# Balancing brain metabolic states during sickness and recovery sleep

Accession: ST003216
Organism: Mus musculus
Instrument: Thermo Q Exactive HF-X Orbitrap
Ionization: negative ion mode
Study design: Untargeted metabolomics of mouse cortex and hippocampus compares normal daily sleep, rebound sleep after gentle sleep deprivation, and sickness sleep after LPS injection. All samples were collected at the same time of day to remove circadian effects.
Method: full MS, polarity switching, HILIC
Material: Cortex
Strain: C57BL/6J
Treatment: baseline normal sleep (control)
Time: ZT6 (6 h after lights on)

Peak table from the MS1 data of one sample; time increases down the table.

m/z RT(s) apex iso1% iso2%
114.020 167 5.8e5 - -
126.031 167 5.6e5 - -
204.089 167 5.4e5 - -
160.063 167 5.4e5 - -
174.078 167 5.4e5 - -
190.073 167 5.3e5 - -
146.036 167 5.3e5 - -
161.047 167 5.1e5 - -
67.030 167 4.9e5 - -
80.025 167 4.6e5 - -
165.078 167 4.6e5 - -
140.046 167 4.6e5 - -
156.057 167 4.4e5 - -
135.056 167 4.1e5 - -
164.083 167 4.1e5 - -
138.031 167 3.8e5 - -
112.999 167 3.8e5 - -
152.046 167 3.8e5 - -
188.094 167 3.8e5 - -
117.021 167 3.7e5 - -
79.030 167 3.7e5 - -
94.041 167 3.7e5 - -
84.020 167 3.6e5 - -
187.063 167 3.5e5 - -
97.004 167 3.5e5 - -
96.009 167 3.4e5 - -
123.020 167 3.3e5 - -
127.051 167 3.3e5 - -
237.089 167 2.9e5 - -
110.025 167 2.8e5 - -
98.036 167 2.8e5 - -
169.052 167 2.7e5 - -
248.080 168 2.4e6 - -
186.078 168 2.0e6 - -
166.994 168 1.4e6 - -
265.148 168 1.4e6 - -
96.057 168 9.5e5 - -
524.278 168 9.3e5 30 -
325.184 168 9.2e5 - -
311.169 168 8.9e5 - -
241.072 168 7.7e5 - -
117.019 168 6.2e5 - -
480.310 168 5.2e5 - -
119.061 168 5.0e5 - -
135.031 168 4.6e5 - -
160.052 168 4.4e5 - -
462.299 168 4.4e5 - -
339.200 168 3.9e5 - -
500.279 168 3.8e5 37 -
142.041 168 3.6e5 - -
150.031 168 3.6e5 - -
275.169 168 3.1e5 - -
119.025 168 2.8e5 - -
191.057 168 2.7e5 - -
75.004 169 5.1e5 - -
133.992 170 2.6e6 - -
112.986 170 1.4e6 - -
133.052 171 2.1e6 - -
478.294 171 7.5e5 22 -
190.054 171 7.4e5 - -
248.582 171 6.5e5 - -
123.068 171 6.0e5 - -
75.014 171 5.3e5 - -
106.043 171 4.6e5 - -
297.153 171 4.4e5 - -
210.078 171 4.2e5 - -
185.083 171 3.7e5 - -
135.945 172 3.5e6 - -
208.065 172 3.1e6 - -
87.008 172 1.5e6 - -
137.940 172 1.3e6 - -
114.936 172 1.1e6 - -
136.991 172 9.9e5 - -
80.965 172 5.6e5 - -
584.358 172 4.6e5 - -
452.278 174 1.1e6 - -
154.087 174 1.1e6 - -
350.137 174 9.1e5 - -
582.342 174 7.8e5 41 -
308.054 174 5.1e5 - -
241.996 174 4.3e5 - -
437.267 174 4.1e5 - -
158.082 174 3.3e5 - -
71.014 175 4.1e6 - -
216.967 175 3.6e6 - -
110.958 175 3.4e6 - -
143.035 175 3.3e6 - -
409.236 175 3.2e6 20 -
129.056 175 2.8e6 - -
359.030 175 2.0e6 - -
435.252 175 1.9e6 - -
99.009 175 1.8e6 - -
261.134 175 1.2e6 - -
131.035 175 1.2e6 - -
329.020 175 1.1e6 - -
293.151 175 1.1e6 - -
322.106 175 1.0e6 - -
341.281 175 1.0e6 - -
125.024 175 9.4e5 - -
159.103 175 9.0e5 - -
494.326 175 8.7e5 - -
226.108 175 7.9e5 - -
201.125 175 7.1e5 - -
231.135 175 7.0e5 - -
469.101 175 6.2e5 - -
201.077 175 5.4e5 - -
113.061 175 4.9e5 - -
253.217 175 4.9e5 - -
157.050 175 4.6e5 - -
78.959 175 4.5e5 - -
336.122 175 4.1e5 - -
139.040 175 3.8e5 - -
273.092 175 3.5e5 - -
199.061 175 3.1e5 - -
123.056 176 4.4e6 - -
217.119 176 4.0e6 - -
113.036 176 3.8e6 - -
125.036 176 3.5e6 - -
137.036 176 2.9e6 - -
311.654 176 2.9e6 - -
111.009 176 1.9e6 - -
134.047 176 1.7e6 - -
159.067 176 1.7e6 - -
275.088 176 1.6e6 - -
131.071 176 1.5e6 - -
95.025 176 1.5e6 - -
133.051 176 1.4e6 - -
111.020 176 1.3e6 - -
172.098 176 1.3e6 - -
143.071 176 1.1e6 - -
133.087 176 1.0e6 - -
113.024 176 9.8e5 - -
180.034 176 9.6e5 - -
258.146 176 9.3e5 - -
145.087 176 9.0e5 - -
106.981 176 8.7e5 - -
156.067 176 8.5e5 - -
251.104 176 7.6e5 - -
187.097 176 7.2e5 - -
170.082 176 6.4e5 - -
145.051 176 6.2e5 - -
100.004 176 6.0e5 - -
173.046 176 5.9e5 - -
171.066 176 5.9e5 - -
233.103 176 5.8e5 - -
164.035 176 5.6e5 - -
159.030 176 5.6e5 - -
220.065 176 5.5e5 - -
112.040 176 5.4e5 - -
99.045 176 5.4e5 - -
127.040 176 5.2e5 - -
185.045 176 4.9e5 - -
93.046 176 4.6e5 - -
136.040 176 4.4e5 - -
147.066 176 3.8e5 - -
187.080 176 3.7e5 - -
141.056 176 3.7e5 - -
153.019 176 3.7e5 - -
97.029 176 3.6e5 - -
155.071 176 3.4e5 - -
177.041 176 3.4e5 - -
173.093 176 3.3e5 - -
103.999 176 3.1e5 - -
203.093 176 3.1e5 - -
165.056 176 3.0e5 - -
215.093 176 2.9e5 - -
167.002 176 2.8e5 - -
152.535 177 1.6e6 - -
151.051 177 8.4e5 - -
130.051 177 6.4e5 - -
306.076 177 4.3e5 - -
213.012 177 4.0e5 - -
121.052 179 4.4e6 - -
91.030 179 2.8e6 - -
157.052 179 2.2e6 - -
159.068 179 1.9e6 - -
148.063 179 1.5e6 - -
172.063 179 1.4e6 - -
175.062 179 1.3e6 - -
173.083 179 1.3e6 - -
225.089 179 9.5e5 - -
161.047 179 9.0e5 - -
160.063 179 8.5e5 - -
202.073 179 8.4e5 - -
187.062 179 8.2e5 - -
216.089 179 7.6e5 - -
184.063 179 7.4e5 - -
158.047 179 6.6e5 - -
185.082 179 5.8e5 - -
214.073 179 5.7e5 - -
212.094 179 5.6e5 - -
252.100 179 5.6e5 - -
188.058 179 5.6e5 - -
227.105 179 5.5e5 - -
173.047 179 5.5e5 - -
223.074 179 5.2e5 - -
201.089 179 5.2e5 - -
158.072 179 5.2e5 - -
159.031 179 5.0e5 - -
146.047 179 4.7e5 - -
